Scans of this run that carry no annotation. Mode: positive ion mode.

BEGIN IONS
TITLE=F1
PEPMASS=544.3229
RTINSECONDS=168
350.214 100
394.245 49
530.306 48
306.183 46
542.265 44
541.267 39
164.924 35
86.091 34
435.210 29
484.247 29
526.336 29
117.065 29
363.754 29
521.506 28
132.050 28
218.143 26
413.064 25
527.312 25
410.154 23
171.110 23
174.112 22
255.155 22
450.086 20
528.314 20
340.139 20
395.236 20
280.008 20
370.045 19
293.172 19
248.143 17
288.918 17
509.251 17
293.093 17
401.202 17
424.079 16
527.035 16
END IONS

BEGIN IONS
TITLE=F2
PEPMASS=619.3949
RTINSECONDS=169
574.345 100
336.200 27
575.345 24
292.174 19
380.224 17
248.148 12
424.255 12
604.348 8
308.214 8
234.133 7
204.118 6
540.002 6
381.234 5
546.351 5
336.258 5
576.351 5
249.157 4
149.099 4
541.011 4
97.066 4
220.154 4
278.159 4
294.198 4
352.943 4
605.330 4
342.928 4
619.403 4
262.118 4
413.998 4
411.253 4
513.933 3
169.958 3
352.224 3
128.073 3
510.158 3
558.350 3
END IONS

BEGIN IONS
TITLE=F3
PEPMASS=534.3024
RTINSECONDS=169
534.310 100
517.283 55
103.038 25
518.287 10
499.273 8
177.108 6
133.085 6
131.070 5
312.126 4
265.166 3
265.111 3
335.070 3
163.088 3
471.285 3
258.138 3
147.059 3
121.081 3
87.042 3
191.091 2
411.231 2
437.187 2
356.207 2
427.278 2
473.251 2
207.126 2
235.156 2
518.346 2
532.291 2
457.206 2
429.231 2
313.173 2
113.104 2
323.177 2
235.120 2
251.169 2
489.235 2
END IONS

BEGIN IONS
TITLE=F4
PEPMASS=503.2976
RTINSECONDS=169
177.112 100
133.083 68
406.158 50
89.054 49
344.872 47
329.175 42
500.313 38
158.080 37
176.126 37
177.088 35
221.164 34
213.121 33
294.191 33
370.121 33
499.259 33
292.175 28
321.000 28
290.158 28
387.196 27
388.844 27
309.171 26
381.212 26
399.168 26
484.275 26
319.151 26
246.130 23
498.015 20
434.108 18
486.330 17
488.693 13
488.336 10
394.204 8
END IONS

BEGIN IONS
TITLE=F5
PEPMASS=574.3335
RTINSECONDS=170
574.342 100
336.206 74
380.229 65
292.171 63
248.152 48
337.185 38
144.081 38
204.117 36
253.027 32
264.183 32
558.320 30
166.067 29
240.128 29
95.080 28
212.910 28
325.004 28
515.250 25
282.065 24
320.121 24
235.034 23
386.071 23
558.359 23
546.346 23
117.056 23
293.161 23
343.073 23
556.300 22
520.574 21
245.135 20
365.202 20
386.988 20
571.317 20
571.206 19
331.173 18
555.288 16
447.948 16
END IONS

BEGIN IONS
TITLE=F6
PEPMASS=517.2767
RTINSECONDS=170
133.085 100
503.311 31
177.108 26
175.105 21
207.116 19
103.037 18
233.990 17
283.170 14
354.943 14
157.034 14
473.246 14
133.066 13
321.134 12
286.186 12
89.065 11
264.175 11
476.243 11
147.066 11
219.121 11
300.138 11
265.167 11
383.655 10
500.304 10
307.123 10
131.066 10
98.020 9
379.855 9
294.192 9
191.088 9
471.278 9
513.626 9
384.698 8
189.040 8
326.278 8
497.139 7
475.317 6
END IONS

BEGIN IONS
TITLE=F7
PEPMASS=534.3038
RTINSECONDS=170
534.311 100
517.288 42
518.287 14
235.116 11
221.141 8
133.086 8
259.146 6
103.073 6
425.758 6
295.053 5
263.146 5
519.305 5
515.360 5
323.185 5
501.312 5
492.126 5
498.842 5
284.873 4
297.240 4
400.757 4
188.135 4
445.116 4
191.093 4
398.660 4
407.016 4
473.257 4
362.997 4
220.123 4
284.161 4
241.081 4
532.081 3
473.337 3
207.121 3
121.079 3
177.113 3
99.042 3
END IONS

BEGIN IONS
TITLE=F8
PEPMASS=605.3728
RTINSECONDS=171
588.358 100
306.190 51
394.244 44
350.216 38
262.162 37
174.112 31
218.138 29
438.270 17
570.352 16
589.349 15
482.296 14
440.283 8
219.139 8
395.239 7
546.334 7
602.404 7
590.375 6
439.267 6
274.137 6
511.168 6
307.199 5
405.859 5
571.352 5
159.074 5
256.124 5
157.077 5
323.180 5
223.023 5
495.289 5
558.389 5
264.167 5
365.088 5
524.324 5
175.112 5
351.226 5
442.258 5
END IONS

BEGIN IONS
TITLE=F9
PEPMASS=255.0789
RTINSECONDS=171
193.048 100
210.066 29
191.058 19
175.098 17
149.014 16
131.068 13
168.989 12
212.060 12
149.133 11
168.117 11
193.080 10
209.062 10
149.094 9
159.098 6
239.178 3
END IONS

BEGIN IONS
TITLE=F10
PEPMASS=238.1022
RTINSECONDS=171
192.100 100
193.104 48
197.041 41
111.084 40
95.101 33
236.154 32
99.122 32
137.061 30
220.172 30
END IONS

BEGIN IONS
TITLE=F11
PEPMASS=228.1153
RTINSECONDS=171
228.119 100
191.915 13
191.043 10
167.102 8
204.961 6
141.957 6
192.845 6
END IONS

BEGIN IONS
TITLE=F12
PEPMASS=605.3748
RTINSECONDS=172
588.356 100
306.188 61
589.366 34
394.244 31
350.217 28
262.163 21
438.268 16
307.190 12
218.136 9
218.156 9
395.243 8
174.111 8
351.218 7
589.410 6
591.363 6
482.296 6
308.199 5
489.988 5
264.184 5
230.071 5
576.197 5
410.279 4
174.128 4
382.723 4
317.137 4
371.167 4
263.163 3
514.318 3
547.342 3
546.353 3
378.118 3
160.091 3
220.150 3
364.995 3
398.997 3
225.030 3
END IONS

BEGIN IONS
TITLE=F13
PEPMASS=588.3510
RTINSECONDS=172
350.218 100
306.186 56
394.246 40
586.293 38
262.172 30
546.344 23
438.264 23
574.330 19
585.305 18
308.205 17
395.241 15
503.320 13
351.221 13
547.325 13
258.157 12
191.003 11
544.343 11
215.137 11
174.113 11
195.113 11
513.069 10
167.071 9
440.258 9
211.155 9
250.167 9
262.138 9
310.204 9
439.264 9
571.326 8
307.194 8
482.284 8
482.480 8
550.478 7
218.136 7
437.240 7
383.197 7
END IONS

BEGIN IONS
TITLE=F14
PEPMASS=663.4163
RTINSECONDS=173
618.371 100
619.366 37
380.223 25
292.177 20
424.267 18
336.202 16
248.147 12
468.280 11
649.385 10
293.180 9
648.383 9
425.259 7
646.146 7
622.042 6
161.113 6
469.285 6
491.083 6
660.953 5
280.143 5
352.229 5
590.371 5
230.108 4
114.087 4
512.300 4
619.493 4
651.527 4
287.943 4
447.083 4
618.514 4
353.237 4
618.558 4
450.228 4
486.315 4
89.056 4
314.155 4
411.989 4
END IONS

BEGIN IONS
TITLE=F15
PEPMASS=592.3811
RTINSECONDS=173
547.335 100
177.111 55
228.113 44
133.083 39
418.967 33
574.337 32
116.036 32
393.203 30
252.114 29
327.209 27
321.159 26
548.329 26
281.826 26
574.307 26
418.158 24
580.286 23
441.274 23
403.098 22
415.238 22
204.107 22
341.241 21
310.200 21
390.025 21
413.218 20
384.945 19
577.244 19
169.141 19
325.059 18
352.795 17
422.008 17
385.216 16
328.200 15
371.226 15
549.351 15
520.972 15
548.045 15
END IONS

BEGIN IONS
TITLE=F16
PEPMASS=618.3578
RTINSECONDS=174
380.225 100
337.211 57
424.250 56
248.144 46
602.338 46
381.240 38
336.198 37
603.334 31
125.059 31
336.944 30
484.006 30
301.181 29
292.178 28
554.794 28
582.020 28
403.231 27
204.119 26
293.181 26
191.103 25
590.372 25
235.087 24
382.221 24
422.924 23
269.940 22
289.939 21
616.273 21
512.323 21
350.215 20
311.944 20
393.965 19
333.134 17
288.177 17
376.134 17
351.955 16
543.167 16
599.448 16
END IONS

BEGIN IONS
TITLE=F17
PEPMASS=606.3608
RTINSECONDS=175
606.367 100
591.357 40
508.493 21
373.118 20
103.039 17
590.292 17
416.791 16
395.760 16
247.135 16
391.159 16
459.274 15
483.270 15
371.013 14
259.100 14
519.190 14
238.088 13
470.300 13
588.356 13
255.053 13
383.206 13
505.235 12
199.109 12
516.016 12
603.041 12
309.154 11
329.238 11
353.214 11
367.186 11
413.181 10
480.923 10
201.113 10
329.185 10
355.110 10
589.348 10
563.727 9
603.298 9
END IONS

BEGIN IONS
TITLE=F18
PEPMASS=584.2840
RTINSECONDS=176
525.285 100
581.305 61
442.699 57
329.035 56
467.741 56
362.890 54
581.346 54
452.949 50
199.123 46
411.063 43
140.067 43
273.135 42
476.237 42
558.355 38
98.871 36
422.096 35
178.993 31
558.323 30
484.290 30
509.144 30
301.161 29
496.237 28
317.068 27
354.925 27
291.143 26
336.199 26
337.197 24
413.931 22
408.714 20
473.883 20
341.236 20
210.100 19
505.106 19
562.773 19
348.969 16
567.325 12
END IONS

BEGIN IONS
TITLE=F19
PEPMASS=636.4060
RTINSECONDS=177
133.087 100
591.357 92
177.109 67
395.235 29
633.386 26
597.615 23
306.192 23
221.139 22
593.367 20
590.384 20
297.185 18
111.082 17
333.209 17
592.359 16
529.332 16
417.250 15
633.243 15
308.193 15
394.242 14
620.559 14
234.037 14
578.944 14
223.148 13
345.921 13
354.217 13
547.344 13
357.188 13
618.360 13
248.149 12
527.747 12
408.105 12
228.114 11
586.033 11
375.223 11
351.210 10
415.246 10
END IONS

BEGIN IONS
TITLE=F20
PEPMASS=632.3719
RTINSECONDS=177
350.218 100
394.241 77
438.262 44
133.082 32
629.315 32
306.189 31
179.040 23
591.353 23
630.300 23
262.157 20
351.221 20
209.148 19
176.118 18
229.126 17
306.219 17
207.094 16
129.102 16
542.385 16
396.254 15
526.304 13
516.280 13
591.488 13
439.262 13
526.114 13
615.327 13
240.059 12
333.975 12
382.687 12
350.163 12
395.237 12
408.221 11
89.058 11
331.196 11
407.244 11
307.188 11
629.976 11
END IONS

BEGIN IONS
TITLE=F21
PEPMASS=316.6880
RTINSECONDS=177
133.083 100
315.154 94
287.946 55
307.173 55
161.061 49
210.114 46
226.880 45
306.203 44
256.262 42
207.047 41
275.004 40
299.172 39
299.111 38
174.074 37
279.109 35
189.916 33
163.021 32
253.184 32
89.060 29
105.032 27
237.058 27
307.675 24
275.143 18
306.383 18
218.968 12
218.130 11
161.112 8
END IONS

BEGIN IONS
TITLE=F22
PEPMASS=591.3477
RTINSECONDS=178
591.355 100
177.110 38
133.084 23
89.058 20
441.266 8
221.140 7
265.166 7
134.091 7
309.187 6
575.355 6
353.219 5
175.094 4
222.140 4
547.333 4
485.289 4
286.137 4
339.191 3
174.107 3
575.292 3
425.257 3
459.276 3
173.100 3
509.340 3
415.254 3
284.140 3
337.093 3
327.203 3
219.119 3
103.040 3
143.067 3
197.088 3
513.330 3
99.043 3
426.272 3
206.139 3
589.240 3
END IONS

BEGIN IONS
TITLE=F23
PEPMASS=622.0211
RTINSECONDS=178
622.025 100
605.333 32
103.038 31
177.109 16
540.000 16
280.121 13
133.086 11
353.961 11
323.171 9
89.057 9
289.940 8
269.930 8
607.263 8
309.196 8
359.941 8
227.923 8
207.086 8
325.193 8
381.231 8
175.096 7
191.096 7
251.922 7
221.142 7
429.255 7
290.915 7
620.343 6
226.102 6
265.948 6
606.358 6
338.088 6
470.310 6
620.392 6
372.260 6
441.253 6
605.727 6
159.052 6
END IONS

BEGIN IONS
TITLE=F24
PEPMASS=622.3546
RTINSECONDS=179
622.361 100
605.339 18
606.342 8
478.002 5
147.064 4
309.947 4
267.166 4
228.905 3
488.322 3
274.934 3
232.917 3
370.950 3
133.085 3
495.994 3
517.269 3
235.121 3
181.043 3
481.326 3
236.120 2
192.090 2
191.090 2
269.930 2
393.951 2
576.343 2
371.963 2
268.931 2
270.918 2
329.947 2
401.032 2
540.009 2
265.951 2
283.172 2
366.909 2
575.228 2
428.270 2
556.731 2
END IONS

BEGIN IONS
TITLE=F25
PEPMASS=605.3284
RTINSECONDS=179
605.336 100
279.140 33
591.359 28
175.096 25
235.111 22
147.067 22
311.183 22
133.133 20
582.816 20
263.145 20
479.278 19
86.094 18
191.096 18
385.196 17
386.146 17
549.211 17
103.038 16
131.080 16
488.905 16
367.192 16
133.088 15
530.319 15
177.109 15
395.166 15
528.241 15
171.104 14
314.020 14
347.120 14
353.213 14
387.142 14
209.159 13
310.185 13
309.175 13
221.124 13
464.121 13
242.200 12
END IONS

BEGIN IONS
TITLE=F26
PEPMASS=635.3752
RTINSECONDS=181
635.383 100
133.084 54
177.111 33
89.055 12
131.068 11
103.037 9
309.192 8
221.136 6
353.208 6
620.313 5
397.224 5
353.232 5
547.334 5
159.107 5
454.225 5
222.138 5
90.064 5
117.090 4
176.095 4
177.088 4
175.099 4
538.154 4
445.080 4
547.365 4
487.320 4
591.356 4
164.990 4
205.124 4
441.266 3
240.152 3
271.057 3
400.257 3
616.353 3
278.818 3
529.326 3
384.206 3
END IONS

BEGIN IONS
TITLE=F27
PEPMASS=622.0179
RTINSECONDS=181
320.207 100
475.999 94
229.926 85
620.384 83
103.036 82
455.980 80
348.972 78
404.855 78
329.956 76
488.495 75
393.967 73
232.158 71
251.161 68
298.172 68
540.339 68
244.077 66
248.923 66
321.204 66
540.017 64
330.963 63
364.228 62
537.279 62
245.929 61
258.143 60
307.964 59
349.153 56
274.936 55
363.982 55
246.916 54
415.962 54
398.948 52
300.102 51
227.922 50
477.983 50
290.922 49
340.827 47
END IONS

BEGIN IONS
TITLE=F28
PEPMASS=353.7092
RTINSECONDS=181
292.174 100
336.199 54
133.086 51
306.190 32
186.111 30
264.174 29
239.155 29
160.097 25
248.138 24
262.165 23
261.045 23
296.213 23
213.088 22
147.096 22
292.116 21
257.162 21
238.010 20
164.057 19
299.127 19
352.137 17
263.207 16
337.126 16
177.112 15
323.197 14
334.181 14
109.027 14
287.219 10
321.162 10
204.117 10
END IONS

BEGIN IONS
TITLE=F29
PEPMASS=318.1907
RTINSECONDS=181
89.058 100
133.085 78
177.109 47
155.093 41
309.186 26
178.118 18
151.099 17
221.138 17
199.125 16
193.053 16
102.065 14
222.143 14
125.081 13
116.085 12
189.013 12
296.006 10
277.101 9
134.088 9
266.170 8
194.053 7
131.065 6
203.121 6
224.964 6
END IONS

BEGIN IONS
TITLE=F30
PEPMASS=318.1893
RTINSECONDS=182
89.057 100
199.123 35
193.042 30
133.086 25
177.109 25
155.099 20
117.095 18
97.099 16
259.201 16
237.938 15
221.131 14
168.101 14
256.111 13
284.070 12
205.126 11
257.227 11
133.064 10
295.028 9
208.810 8
END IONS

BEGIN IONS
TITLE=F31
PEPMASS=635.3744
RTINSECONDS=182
635.379 100
133.084 27
309.189 15
89.060 12
177.111 12
221.140 11
283.174 11
573.342 10
265.174 8
397.258 8
547.324 7
521.025 6
250.163 6
441.271 6
263.151 6
327.198 6
599.013 6
259.166 6
320.917 6
469.270 6
219.128 5
598.954 5
299.973 5
442.266 5
131.068 5
137.081 5
185.164 5
578.178 5
591.363 5
458.252 5
529.314 5
187.072 4
266.173 4
311.192 4
633.379 4
158.078 4
END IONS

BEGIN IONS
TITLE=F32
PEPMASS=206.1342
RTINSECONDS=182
206.137 100
170.114 16
102.058 14
188.131 7
175.113 6
188.110 2
END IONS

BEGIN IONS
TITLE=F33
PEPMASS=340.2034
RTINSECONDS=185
89.058 100
177.112 90
133.085 71
199.122 14
264.188 14
318.200 12
309.190 12
111.070 11
295.221 11
228.117 10
152.097 10
221.151 10
159.112 9
326.992 9
102.065 9
117.087 9
321.180 9
178.120 9
164.098 8
134.084 8
153.053 7
238.142 7
155.103 6
265.165 6
215.205 6
311.208 6
281.197 6
327.209 6
113.057 5
END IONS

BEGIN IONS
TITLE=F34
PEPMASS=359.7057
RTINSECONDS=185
351.200 100
89.058 88
133.085 63
166.089 40
232.124 29
351.702 28
340.708 25
254.138 21
217.098 18
261.138 16
188.096 15
327.199 15
177.108 14
340.212 14
144.075 12
341.215 12
134.088 11
131.067 10
349.234 10
133.112 10
352.211 10
329.193 10
153.090 10
178.115 9
233.071 9
307.174 9
175.080 8
348.713 8
318.192 8
255.143 7
349.738 7
END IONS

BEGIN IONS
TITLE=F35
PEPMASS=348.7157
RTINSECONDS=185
133.086 100
177.109 66
89.061 40
340.205 28
199.124 26
347.163 14
175.089 13
190.125 12
221.141 12
173.085 10
155.093 10
247.045 8
102.066 8
341.715 8
347.048 8
250.916 7
243.145 7
209.020 7
87.038 6
177.088 6
265.160 6
303.128 6
283.172 5
347.205 5
306.242 5
307.175 5
309.197 5
195.113 5
165.053 4
220.125 4
121.024 4
254.079 4
327.204 4
239.148 4
237.075 3
END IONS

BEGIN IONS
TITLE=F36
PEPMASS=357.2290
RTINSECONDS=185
340.208 100
89.059 78
133.087 62
177.109 58
348.719 40
351.199 31
221.134 27
340.703 24
151.100 22
155.101 17
207.050 16
277.097 16
303.111 14
168.097 12
133.119 12
227.175 11
268.227 11
234.065 11
277.891 11
219.127 10
303.220 10
355.132 9
244.101 8
275.151 8
265.166 8
227.149 8
242.082 8
337.124 7
END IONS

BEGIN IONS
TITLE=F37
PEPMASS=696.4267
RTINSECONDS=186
696.437 100
679.410 20
133.084 15
680.406 8
177.106 6
693.393 6
694.391 5
221.140 4
89.058 4
468.701 4
693.780 4
444.231 4
353.227 4
114.060 3
229.130 3
676.431 3
191.086 3
503.286 3
279.144 3
647.234 3
421.076 3
657.878 3
637.239 3
662.029 3
604.222 2
370.241 2
545.312 2
452.956 2
637.390 2
693.325 2
131.070 2
663.126 2
421.167 2
248.148 2
303.038 2
520.469 2
END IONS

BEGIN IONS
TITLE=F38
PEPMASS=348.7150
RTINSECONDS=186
89.057 100
133.083 70
177.112 64
199.141 36
188.066 32
221.137 32
130.080 25
237.111 23
341.209 23
347.168 23
117.091 22
333.306 22
235.112 21
255.893 20
214.180 19
315.103 19
197.133 18
283.174 18
199.092 17
340.704 17
77.057 16
107.079 9
332.288 8
201.108 6
103.037 4
END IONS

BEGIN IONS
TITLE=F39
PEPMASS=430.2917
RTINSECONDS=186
413.279 100
228.117 33
270.877 30
135.092 20
214.067 20
414.279 20
428.291 19
205.145 19
297.183 19
191.128 18
225.029 18
235.089 18
250.842 17
147.105 17
209.142 16
253.170 15
386.132 15
220.129 15
249.167 15
242.088 14
228.145 14
395.245 14
398.098 14
336.195 13
133.084 13
308.220 13
215.021 12
338.208 12
272.074 11
343.110 11
410.175 11
415.282 10
262.095 10
391.160 10
394.254 10
255.055 9
END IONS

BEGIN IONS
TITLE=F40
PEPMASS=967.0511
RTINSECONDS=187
922.012 100
923.017 19
790.001 14
203.102 4
839.122 4
609.103 4
790.947 4
677.984 4
924.024 4
565.986 4
229.925 4
177.991 4
945.565 4
679.969 3
232.094 3
964.765 3
565.952 3
181.102 3
675.961 3
170.074 3
209.097 3
407.148 3
478.235 3
671.275 3
821.355 3
250.913 3
403.235 3
497.879 3
321.935 3
924.072 3
232.911 2
436.237 2
488.134 2
799.309 2
554.029 2
764.075 2
END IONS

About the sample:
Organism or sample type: Homo sapiens
MS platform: maXis
Preparation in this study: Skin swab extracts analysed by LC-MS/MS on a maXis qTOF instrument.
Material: skin swab extract
Study: skin swabs
MassIVE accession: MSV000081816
